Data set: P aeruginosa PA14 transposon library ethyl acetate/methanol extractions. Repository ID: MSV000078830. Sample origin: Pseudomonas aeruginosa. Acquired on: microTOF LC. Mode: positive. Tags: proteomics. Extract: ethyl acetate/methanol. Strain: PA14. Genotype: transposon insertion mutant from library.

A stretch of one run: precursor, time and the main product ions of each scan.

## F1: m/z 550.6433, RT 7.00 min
511.304 = 651,
483.373 = 586,
377.195 = 630,
298.345 = 999,
286.212 = 738,
272.166 = 630,
239.162 = 608,
196.111 = 630,
171.113 = 608,
110.108 = 651

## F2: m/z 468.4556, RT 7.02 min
465.300 = 86,
369.353 = 308,
368.352 = 999,
329.323 = 52,
328.321 = 224,
312.294 = 72,
311.293 = 939,
246.191 = 53,
172.115 = 115,
102.093 = 107

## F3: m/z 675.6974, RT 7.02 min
339.345 = 272,
338.341 = 999,
322.315 = 75,
321.315 = 354,
303.303 = 158,
226.220 = 99,
177.164 = 59,
149.133 = 76,
135.117 = 66,
97.097 = 63

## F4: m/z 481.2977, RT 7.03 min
441.327 = 624,
439.288 = 774,
371.791 = 575,
316.237 = 999,
235.225 = 724,
231.166 = 674,
157.009 = 724,
152.072 = 599,
148.121 = 999,
111.087 = 650

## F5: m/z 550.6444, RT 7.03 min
547.398 = 275,
511.299 = 477,
505.438 = 275,
493.798 = 394,
442.473 = 321,
299.359 = 431,
298.345 = 999,
296.328 = 275,
97.100 = 275,
94.060 = 330

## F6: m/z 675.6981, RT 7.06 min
339.344 = 193,
338.342 = 999,
322.318 = 58,
321.315 = 220,
304.309 = 42,
303.306 = 164,
226.216 = 42,
212.203 = 37,
135.117 = 60,
97.101 = 45

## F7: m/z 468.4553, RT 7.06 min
412.374 = 75,
410.308 = 77,
369.348 = 183,
368.356 = 999,
328.322 = 248,
312.301 = 121,
311.296 = 762,
219.202 = 108,
172.118 = 168,
123.119 = 145

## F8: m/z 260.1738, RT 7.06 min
251.117 = 184,
187.054 = 207,
186.059 = 223,
176.071 = 285,
175.063 = 999,
174.055 = 195,
166.986 = 201,
159.060 = 212,
147.068 = 240,
146.057 = 352

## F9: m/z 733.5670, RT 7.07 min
606.039 = 602,
592.519 = 704,
398.319 = 525,
396.347 = 512,
395.332 = 999,
394.306 = 512,
393.315 = 512,
260.176 = 487,
223.164 = 435,
111.120 = 448

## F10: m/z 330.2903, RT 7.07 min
328.235 = 238,
319.932 = 223,
315.253 = 891,
314.249 = 999,
281.872 = 254,
258.185 = 300,
256.192 = 254,
244.186 = 223,
240.261 = 200,
175.062 = 169

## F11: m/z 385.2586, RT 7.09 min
275.118 = 81,
274.122 = 131,
273.121 = 999,
231.103 = 35,
162.992 = 54,
161.996 = 44,
160.996 = 576,
118.974 = 92,
102.012 = 253,
84.985 = 18

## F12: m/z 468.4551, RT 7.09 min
370.343 = 70,
369.358 = 84,
368.353 = 999,
329.323 = 64,
328.322 = 206,
312.290 = 93,
311.296 = 720,
172.115 = 93,
102.089 = 111,
84.084 = 64

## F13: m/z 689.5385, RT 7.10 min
687.425 = 474,
686.951 = 457,
686.446 = 830,
486.446 = 559,
351.383 = 559,
297.229 = 559,
270.187 = 423,
260.165 = 999,
219.174 = 542,
118.974 = 440

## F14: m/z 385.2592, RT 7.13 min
275.118 = 53,
274.123 = 79,
273.122 = 999,
231.100 = 13,
162.992 = 35,
161.996 = 28,
160.996 = 513,
118.975 = 78,
102.013 = 170

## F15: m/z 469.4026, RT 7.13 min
368.353 = 999,
328.331 = 273,
311.296 = 653,
278.171 = 180,
259.200 = 171,
242.287 = 156,
172.116 = 629,
123.090 = 151,
109.100 = 141,
102.093 = 239

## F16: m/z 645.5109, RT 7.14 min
643.473 = 526,
574.496 = 552,
359.180 = 657,
287.183 = 526,
263.187 = 736,
251.066 = 631,
238.157 = 762,
172.115 = 500,
167.076 = 605,
154.131 = 999

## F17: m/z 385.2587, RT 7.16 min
275.120 = 95,
274.122 = 151,
273.121 = 999,
162.990 = 60,
161.998 = 46,
160.996 = 644,
126.038 = 22,
118.975 = 86,
104.010 = 19,
102.014 = 222

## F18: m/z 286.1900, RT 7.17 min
202.088 = 281,
189.079 = 161,
188.071 = 810,
186.054 = 999,
184.075 = 148,
175.062 = 748,
174.053 = 198,
159.068 = 319,
158.065 = 170,
146.059 = 148

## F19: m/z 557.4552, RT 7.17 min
555.439 = 999,
554.632 = 526,
554.433 = 561,
542.432 = 473,
516.445 = 526,
457.277 = 508,
368.346 = 666,
270.182 = 526,
163.145 = 613,
161.125 = 526

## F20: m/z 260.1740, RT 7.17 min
258.186 = 115,
189.079 = 111,
188.071 = 354,
187.060 = 115,
186.057 = 243,
176.062 = 239,
175.063 = 999,
159.068 = 98,
130.060 = 179,
119.072 = 154

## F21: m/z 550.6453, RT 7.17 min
507.374 = 209,
448.393 = 266,
352.830 = 354,
317.327 = 209,
299.346 = 330,
298.352 = 999,
211.146 = 258,
175.147 = 274,
133.086 = 209,
85.098 = 209

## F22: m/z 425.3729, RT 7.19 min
423.323 = 999,
410.274 = 40,
407.292 = 172,
393.269 = 33,
391.260 = 38,
365.246 = 55,
353.277 = 41,
233.771 = 37,
174.044 = 31,
162.121 = 42

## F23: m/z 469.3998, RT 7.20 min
467.401 = 235,
466.457 = 164,
368.346 = 475,
311.292 = 644,
270.234 = 342,
247.173 = 151,
172.114 = 999,
163.146 = 164,
149.132 = 160,
83.088 = 146

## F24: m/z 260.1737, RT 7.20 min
258.177 = 149,
214.089 = 62,
191.091 = 73,
188.068 = 79,
186.058 = 81,
183.071 = 62,
176.073 = 201,
175.063 = 999,
161.044 = 65,
147.068 = 141

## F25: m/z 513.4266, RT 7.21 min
510.870 = 814,
396.385 = 651,
321.211 = 674,
317.236 = 814,
174.128 = 651,
144.146 = 604,
143.015 = 651,
140.073 = 999,
121.104 = 674,
105.071 = 720

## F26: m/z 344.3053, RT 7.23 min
330.276 = 97,
329.270 = 999,
328.264 = 817,
316.204 = 92,
315.246 = 87,
314.245 = 273,
245.171 = 170,
232.156 = 87,
230.162 = 123,
216.146 = 78

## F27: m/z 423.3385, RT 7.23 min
421.265 = 378,
407.294 = 999,
391.269 = 598,
377.257 = 307,
365.247 = 330,
222.100 = 260,
163.154 = 228,
161.092 = 260,
156.100 = 228,
139.109 = 252

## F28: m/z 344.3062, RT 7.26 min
330.261 = 84,
329.270 = 621,
328.265 = 999,
315.251 = 70,
314.252 = 185,
246.182 = 63,
244.168 = 75,
231.162 = 70,
230.153 = 63,
176.059 = 70

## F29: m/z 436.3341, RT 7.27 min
434.358 = 266,
433.356 = 390,
433.151 = 333,
424.191 = 314,
421.291 = 390,
383.260 = 247,
380.263 = 999,
364.216 = 247,
165.154 = 361,
137.132 = 285

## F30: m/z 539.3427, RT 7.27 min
537.388 = 51,
499.271 = 66,
498.280 = 412,
497.279 = 999,
441.215 = 136,
298.373 = 72,
282.279 = 47,
212.144 = 51,
171.130 = 68,
101.034 = 63
